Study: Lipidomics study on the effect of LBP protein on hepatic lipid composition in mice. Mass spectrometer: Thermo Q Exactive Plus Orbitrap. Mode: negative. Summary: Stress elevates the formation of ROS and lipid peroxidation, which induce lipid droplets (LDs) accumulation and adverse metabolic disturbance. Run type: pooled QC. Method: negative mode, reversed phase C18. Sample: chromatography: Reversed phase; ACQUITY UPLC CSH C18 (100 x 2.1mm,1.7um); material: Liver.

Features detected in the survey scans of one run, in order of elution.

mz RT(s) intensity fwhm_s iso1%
1245.7443 435 8.7e4 7 -
619.3862 435 8.5e4 7 -
212.1425 435 8.3e4 8 -
1575.0613 435 7.6e4 7 -
632.4937 437 1.1e6 8 40
916.5326 437 6.7e5 11 50
839.5055 437 4.8e5 6 50
907.5361 437 2.4e5 8 56
904.6013 437 1.8e5 7 57
789.5171 437 1.8e5 17 -
616.3626 437 1.2e5 6 -
818.5980 437 9.7e4 7 -
934.5412 437 7.3e4 7 -
792.5818 438 6.4e5 7 49
817.5204 438 2.1e5 6 -
907.4899 438 8.5e4 8 65
1135.7095 440 5.0e5 6 76
894.5872 440 1.3e5 8 59
456.2185 440 8.0e4 8 -
778.5033 441 7.0e5 8 47
871.5495 441 5.4e5 10 68
924.5770 441 3.6e5 7 53
411.2207 441 3.1e5 7 30
526.4477 441 3.0e5 6 37
728.4873 441 2.6e5 7 43
437.2363 441 2.0e5 7 -
731.4880 441 9.5e4 7 -
594.4363 441 7.7e4 6 -
482.2340 441 7.4e4 7 -
748.5137 443 6.2e5 10 39
839.5364 443 3.7e5 10 61
847.5510 443 2.2e5 11 -
749.5482 443 1.8e5 8 36
754.5032 443 1.3e5 14 -
833.5349 443 9.4e4 7 -
866.5155 445 2.4e5 7 63
1133.6932 445 1.1e5 5 88
648.3887 445 7.8e4 5 -
712.4284 447 5.4e5 7 37
826.4055 447 3.5e5 5 -
710.4768 447 3.5e5 8 36
993.4942 447 2.0e5 7 59
729.4197 447 1.8e5 5 -
861.4898 447 1.7e5 5 -
780.4180 447 1.2e5 5 -
576.3314 447 1.1e5 7 -
1061.4887 447 8.4e4 8 -
933.6250 448 9.3e5 7 59
925.5076 448 9.0e5 8 48
1119.7154 448 5.8e5 5 74
214.3797 448 4.6e5 7 17
923.5956 448 3.9e5 5 -
456.1875 448 3.5e5 7 -
214.6306 448 2.3e5 7 -
214.3864 448 2.1e5 7 -
390.8703 448 1.8e5 12 -
1717.0486 448 1.7e5 5 60
232.9312 448 1.4e5 11 -
887.6193 448 1.2e5 5 -
214.6369 448 1.0e5 8 -
299.9188 448 8.9e4 4 -
1687.0810 449 3.2e5 7 91
812.5481 449 2.7e5 7 60
836.5462 449 9.7e4 14 50
757.5031 449 9.7e4 8 -
948.5611 449 8.5e4 7 -
736.4925 451 1.4e6 8 47
942.5489 451 1.0e6 8 53
218.6402 451 4.6e5 7 -
1704.1209 451 3.3e5 6 102
218.8910 451 2.4e5 7 -
864.5323 451 2.2e5 7 47
218.6469 451 2.0e5 8 -
1010.5375 451 1.5e5 10 67
218.8976 451 1.0e5 8 -
804.5195 452 5.7e5 8 47
552.4639 452 2.2e5 7 -
878.4961 452 1.1e5 10 -
207.0659 452 8.3e4 59 -
602.4830 454 7.4e5 7 36
301.2196 454 2.0e5 8 -
1591.0570 454 1.7e5 5 -
870.5868 454 1.5e5 14 -
618.4778 454 1.1e5 7 -
1654.1059 454 1.0e5 7 118
853.5769 454 7.4e4 6 -
797.5346 455 1.4e6 8 -
828.4806 455 5.4e5 11 55
816.5184 455 3.7e5 8 41
792.5135 455 2.1e5 14 -
951.5231 455 2.0e5 8 75
206.1363 455 1.9e5 8 -
669.4950 455 1.2e5 11 -
220.8838 455 1.2e5 8 -
206.3873 455 1.1e5 7 -
759.5183 455 9.1e4 11 -
896.4676 455 8.9e4 9 -
521.4031 455 8.3e4 14 -
397.3322 456 3.4e5 8 -
786.5315 456 3.3e5 6 41
423.3482 456 8.5e4 8 -
1604.0896 456 7.9e4 6 99
541.3340 456 7.7e4 12 -
916.5323 458 2.4e5 10 59
714.5083 458 1.7e5 8 -
842.5562 458 1.6e5 5 47
832.5133 458 1.5e5 14 -
830.5338 458 1.1e5 5 -
212.1364 458 1.1e5 7 -
871.5913 458 8.2e4 14 -
739.5040 458 7.5e4 17 -
842.5166 459 4.0e5 8 61
935.6410 459 3.9e5 7 59
901.5070 459 3.5e5 7 44
925.6141 459 1.8e5 5 64
695.5113 459 1.7e5 12 53
208.3798 459 1.3e5 7 -
375.2904 459 1.2e5 7 -
646.5097 460 1.3e5 8 51
223.1336 460 8.1e4 108 -
910.5050 460 8.1e4 7 -
892.5336 462 8.6e5 10 58
719.4872 462 6.9e5 7 39
873.5657 462 5.8e5 7 -
844.5704 462 2.4e5 11 54
815.5325 462 1.8e5 11 -
814.5420 462 8.9e4 7 -
379.1582 462 8.3e4 5 -
904.5332 463 3.4e5 6 -
924.5770 463 1.8e5 6 -
818.5335 463 1.2e5 7 -
927.5248 463 9.8e4 7 -
209.1364 463 7.4e4 6 -
877.2161 465 9.8e5 6 74
710.4772 465 6.3e5 7 44
1189.7560 465 5.4e5 7 81
783.5014 465 5.0e5 31 -
239.0594 465 3.5e5 6 -
223.0280 465 2.9e5 7 -
805.5236 465 2.2e5 7 -
313.0784 465 1.6e5 6 -
909.5510 465 1.5e5 12 60
895.5370 465 1.4e5 6 -
936.5209 465 1.3e5 6 -
369.3372 465 1.2e5 14 -
812.5474 465 1.1e5 15 -
779.4870 465 1.0e5 15 -
879.5957 465 7.7e4 6 -
868.5322 466 8.9e5 15 47
766.5021 466 6.2e5 7 43
200.1362 466 4.8e5 12 13
740.5242 466 3.3e5 11 -
806.5353 466 2.9e5 22 65
1556.0915 466 2.7e5 7 97
200.3870 466 2.4e5 11 -
200.1421 466 1.9e5 12 -
900.5769 467 7.2e5 8 55
1542.0532 467 2.3e5 10 109
217.0140 467 1.0e5 41 -
200.3926 467 9.7e4 16 -
918.5487 469 8.2e5 8 52
212.6401 469 5.5e5 7 -
854.4960 469 5.1e5 8 52
765.5762 469 4.0e5 7 40
1606.1069 469 3.9e5 10 106
1592.0698 469 3.5e5 7 114
1656.1214 469 3.0e5 7 -
212.8910 469 2.7e5 7 -
212.6467 469 2.3e5 7 24
730.5033 469 2.1e5 8 -
212.8974 469 1.3e5 6 -
886.4326 469 1.1e5 8 -
557.4574 469 1.1e5 16 -
764.5226 470 4.1e5 7 65
790.5406 470 3.2e5 6 60
1630.1070 470 3.2e5 6 86
780.5195 470 2.6e5 8 55
1566.0520 470 2.1e5 7 78
1580.0902 470 2.0e5 7 84
840.5317 470 1.9e5 8 50
785.5364 470 1.5e5 7 -
709.4819 470 1.5e5 10 -
862.5606 471 1.3e6 10 52
782.4982 471 9.9e5 31 -
206.1363 471 2.8e5 8 -
792.5169 471 2.7e5 8 59
847.5500 471 2.1e5 10 -
1192.7750 471 1.7e5 7 -
697.4816 471 1.5e5 16 41
206.3873 471 1.5e5 10 -
206.1423 471 1.2e5 11 -
213.1128 471 9.7e4 167 -
261.1342 471 8.3e4 48 -
677.5253 471 7.8e4 8 -
602.4831 473 1.0e6 7 30
782.5352 473 6.0e5 11 50
1516.0357 473 1.5e5 6 -
1492.0305 473 1.3e5 6 -
804.4797 474 4.4e5 6 -
550.4243 474 8.6e4 10 -
